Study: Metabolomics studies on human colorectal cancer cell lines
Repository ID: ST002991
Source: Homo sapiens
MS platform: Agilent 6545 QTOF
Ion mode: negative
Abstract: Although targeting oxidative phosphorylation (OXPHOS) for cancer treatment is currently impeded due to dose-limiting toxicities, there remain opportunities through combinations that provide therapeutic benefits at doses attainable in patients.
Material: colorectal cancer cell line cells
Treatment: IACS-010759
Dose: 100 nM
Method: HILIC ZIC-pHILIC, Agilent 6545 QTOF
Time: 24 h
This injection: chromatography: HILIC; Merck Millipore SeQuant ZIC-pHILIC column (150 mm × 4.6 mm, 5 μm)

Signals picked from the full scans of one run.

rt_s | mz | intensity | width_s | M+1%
967 | 170.046 | 4.5e3 | 20 | -
967 | 170.061 | 2.5e3 | 22 | -
967 | 310.922 | 4.8e3 | 29 | -
967 | 191.017 | 2.9e3 | 85 | -
968 | 111.001 | 2.8e3 | 50 | -
968 | 494.993 | 2.7e3 | 4 | -
968 | 411.088 | 2.6e3 | 46 | -
968 | 157.050 | 2.3e3 | 59 | -
968 | 189.048 | 2.2e3 | 6 | -
969 | 181.028 | 5.8e3 | 16 | -
969 | 87.057 | 5.3e3 | 18 | -
970 | 560.899 | 6.8e3 | 5 | -
970 | 235.953 | 4.8e3 | 26 | -
970 | 181.044 | 2.9e3 | 18 | -
970 | 166.070 | 2.7e3 | 39 | -
970 | 526.038 | 2.5e3 | 26 | 35
971 | 157.036 | 3.5e3 | 22 | -
972 | 418.099 | 3.5e3 | 4 | -
972 | 274.881 | 3.4e3 | 18 | -
972 | 311.901 | 2.8e3 | 20 | -
972 | 370.868 | 2.3e3 | 29 | -
972 | 293.891 | 3.6e3 | 23 | -
972 | 314.930 | 2.8e3 | 16 | -
972 | 494.991 | 2.7e3 | 9 | -
972 | 311.188 | 2.2e3 | 22 | -
973 | 292.911 | 8.4e3 | 21 | -
973 | 544.991 | 2.3e3 | 5 | -
973 | 1047.904 | 2.2e3 | 38 | -
974 | 310.901 | 9.8e3 | 26 | -
974 | 155.947 | 9.3e3 | 22 | -
974 | 137.936 | 3.6e3 | 16 | -
974 | 313.951 | 7.1e3 | 21 | -
974 | 171.021 | 7.0e3 | 4 | -
974 | 155.962 | 4.6e3 | 22 | -
974 | 391.907 | 3.3e3 | 18 | -
975 | 339.902 | 6.8e3 | 72 | -
975 | 156.947 | 6.4e3 | 22 | -
975 | 318.116 | 4.0e3 | 17 | -
975 | 228.931 | 3.8e3 | 23 | -
976 | 318.095 | 7.7e3 | 19 | -
976 | 188.939 | 6.1e3 | 23 | -
976 | 294.901 | 4.3e3 | 23 | -
976 | 234.939 | 4.1e3 | 5 | -
976 | 234.922 | 6.7e3 | 9 | -
976 | 339.924 | 3.9e3 | 63 | -
976 | 603.989 | 2.5e3 | 7 | -
977 | 122.983 | 3.4e3 | 32 | -
977 | 194.906 | 3.2e3 | 83 | -
977 | 188.955 | 2.6e3 | 37 | -
978 | 326.052 | 2.6e3 | 17 | -
978 | 228.950 | 2.3e3 | 24 | -
978 | 373.085 | 2.9e3 | 5 | -
978 | 295.003 | 2.3e3 | 11 | -
978 | 219.070 | 2.2e3 | 20 | -
978 | 194.939 | 2.1e3 | 20 | -
980 | 218.084 | 7.6e3 | 24 | 15
980 | 416.111 | 3.1e3 | 11 | -
980 | 344.998 | 2.4e3 | 5 | -
980 | 315.928 | 2.2e3 | 7 | -
980 | 129.055 | 3.9e3 | 21 | -
980 | 294.034 | 2.3e3 | 3 | -
982 | 351.982 | 3.3e3 | 14 | -
982 | 370.014 | 3.0e3 | 14 | -
982 | 138.939 | 2.3e3 | 9 | -
983 | 173.062 | 7.7e3 | 16 | -
983 | 217.030 | 7.4e3 | 18 | -
983 | 259.090 | 7.2e3 | 10 | -
983 | 369.992 | 6.2e3 | 12 | 26
983 | 140.048 | 2.4e3 | 10 | -
984 | 215.050 | 9.6e3 | 37 | -
984 | 120.054 | 7.6e3 | 55 | -
984 | 259.110 | 4.5e3 | 10 | -
984 | 140.033 | 3.7e3 | 22 | -
984 | 418.097 | 3.5e3 | 9 | -
984 | 298.989 | 3.0e3 | 11 | -
984 | 257.924 | 2.2e3 | 5 | -
984 | 311.109 | 2.2e3 | 14 | -
984 | 189.033 | 3.7e3 | 18 | -
984 | 247.454 | 2.2e3 | 12 | -
985 | 166.023 | 6.4e3 | 20 | -
986 | 336.919 | 2.3e3 | 33 | -
986 | 331.001 | 2.2e3 | 4 | -
986 | 326.035 | 5.1e3 | 32 | -
986 | 196.028 | 3.2e3 | 18 | -
986 | 300.139 | 2.3e3 | 5 | -
987 | 242.071 | 7.5e3 | 38 | -
987 | 187.062 | 2.8e3 | 15 | -
987 | 444.996 | 2.5e3 | 16 | -
987 | 131.061 | 2.2e3 | 12 | -
988 | 131.047 | 4.7e3 | 32 | -
988 | 233.039 | 3.5e3 | 56 | -
988 | 205.052 | 3.1e3 | 47 | -
988 | 205.071 | 2.6e3 | 39 | -
988 | 325.204 | 2.4e3 | 32 | 98
988 | 340.069 | 2.2e3 | 11 | -
988 | 122.047 | 2.1e3 | 18 | -
988 | 562.872 | 8.6e3 | 69 | -
988 | 238.978 | 4.3e3 | 132 | -
988 | 267.159 | 3.0e3 | 70 | -
988 | 353.100 | 2.5e3 | 22 | -
988 | 373.104 | 2.1e3 | 50 | -
989 | 299.137 | 7.9e3 | 12 | -
989 | 416.088 | 6.5e3 | 57 | -
989 | 372.043 | 3.7e3 | 26 | -
990 | 337.925 | 6.7e3 | 93 | -
990 | 366.012 | 2.9e3 | 21 | -
990 | 339.199 | 2.7e3 | 46 | -
990 | 242.100 | 2.7e3 | 9 | -
990 | 344.999 | 2.6e3 | 43 | -
990 | 491.078 | 2.5e3 | 20 | -
990 | 81.046 | 2.2e3 | 53 | -
990 | 469.097 | 2.2e3 | 20 | -
990 | 187.069 | 2.1e3 | 5 | -
990 | 144.046 | 4.3e3 | 64 | -
990 | 1031.151 | 2.4e3 | 15 | -
991 | 417.187 | 5.5e3 | 26 | -
991 | 435.105 | 5.0e3 | 11 | -
991 | 529.045 | 2.2e3 | 8 | -
991 | 170.062 | 2.1e3 | 14 | -
992 | 372.021 | 7.8e3 | 26 | -
992 | 333.050 | 7.3e3 | 19 | -
992 | 329.088 | 6.2e3 | 30 | -
992 | 302.098 | 5.4e3 | 13 | -
992 | 344.037 | 3.9e3 | 23 | -
992 | 302.118 | 3.2e3 | 14 | -
992 | 477.729 | 2.9e3 | 18 | 67
992 | 116.929 | 2.6e3 | 45 | -
992 | 438.982 | 2.5e3 | 25 | -
992 | 463.090 | 2.1e3 | 27 | -
992 | 115.052 | 2.1e3 | 14 | -
993 | 283.049 | 4.8e3 | 49 | -
993 | 311.189 | 3.1e3 | 14 | -
993 | 330.057 | 3.0e3 | 24 | -
993 | 238.079 | 2.1e3 | 6 | -
993 | 702.088 | 2.1e3 | 19 | -
993 | 352.097 | 8.9e3 | 8 | -
993 | 361.027 | 6.5e3 | 22 | -
993 | 252.034 | 2.2e3 | 16 | -
994 | 144.065 | 5.3e3 | 17 | -
994 | 210.088 | 4.2e3 | 18 | -
994 | 723.067 | 2.4e3 | 24 | -
994 | 216.098 | 2.4e3 | 16 | -
994 | 1009.167 | 2.1e3 | 13 | 69
995 | 99.057 | 5.4e3 | 18 | -
995 | 170.046 | 3.8e3 | 17 | -
995 | 360.010 | 3.2e3 | 20 | -
995 | 695.077 | 3.2e3 | 19 | -
995 | 99.045 | 3.2e3 | 17 | -
995 | 282.034 | 3.2e3 | 18 | -
995 | 86.024 | 2.7e3 | 19 | -
995 | 187.072 | 2.6e3 | 7 | -
995 | 210.106 | 2.6e3 | 19 | -
995 | 651.110 | 2.4e3 | 12 | -
995 | 321.087 | 9.2e3 | 19 | -
995 | 283.029 | 9.2e3 | 36 | -
995 | 986.185 | 4.4e3 | 16 | -
995 | 155.083 | 4.0e3 | 20 | -
995 | 262.086 | 3.6e3 | 18 | -
995 | 366.040 | 2.5e3 | 16 | -
995 | 717.057 | 2.2e3 | 9 | -
996 | 189.058 | 9.3e3 | 16 | -
996 | 243.080 | 3.5e3 | 15 | -
996 | 410.049 | 2.8e3 | 18 | -
996 | 95.952 | 2.8e3 | 16 | -
996 | 185.056 | 2.7e3 | 18 | -
996 | 488.026 | 2.7e3 | 18 | -
996 | 391.091 | 2.4e3 | 22 | -
997 | 143.061 | 8.4e3 | 5 | -
997 | 160.007 | 6.5e3 | 18 | -
997 | 243.061 | 6.1e3 | 13 | -
997 | 964.203 | 4.5e3 | 14 | 48
997 | 366.130 | 3.4e3 | 18 | -
997 | 141.067 | 3.1e3 | 16 | -
997 | 673.097 | 2.5e3 | 18 | -
997 | 254.077 | 8.5e3 | 18 | 20
997 | 366.108 | 6.0e3 | 27 | -
997 | 254.097 | 4.5e3 | 19 | -
997 | 160.023 | 3.6e3 | 16 | -
997 | 529.043 | 2.3e3 | 22 | -
998 | 261.091 | 9.7e3 | 16 | -
998 | 701.086 | 5.7e3 | 20 | -
998 | 1030.149 | 4.5e3 | 16 | -
998 | 1008.166 | 4.4e3 | 16 | -
998 | 260.107 | 4.0e3 | 19 | -
998 | 242.098 | 3.1e3 | 9 | -
998 | 184.109 | 2.8e3 | 18 | -
998 | 942.222 | 2.3e3 | 13 | 49
999 | 228.098 | 9.5e3 | 16 | 14
999 | 260.088 | 8.1e3 | 17 | -
999 | 288.085 | 5.9e3 | 18 | -
999 | 228.117 | 5.0e3 | 16 | -
999 | 435.106 | 4.4e3 | 6 | -
999 | 362.009 | 3.0e3 | 23 | -
999 | 237.143 | 7.6e3 | 68 | 18
999 | 198.088 | 3.1e3 | 18 | -
999 | 468.128 | 2.2e3 | 21 | -
1000 | 350.060 | 7.7e3 | 25 | -
1000 | 321.107 | 4.4e3 | 7 | -
1001 | 189.033 | 4.4e3 | 5 | -
1001 | 153.067 | 3.2e3 | 18 | -
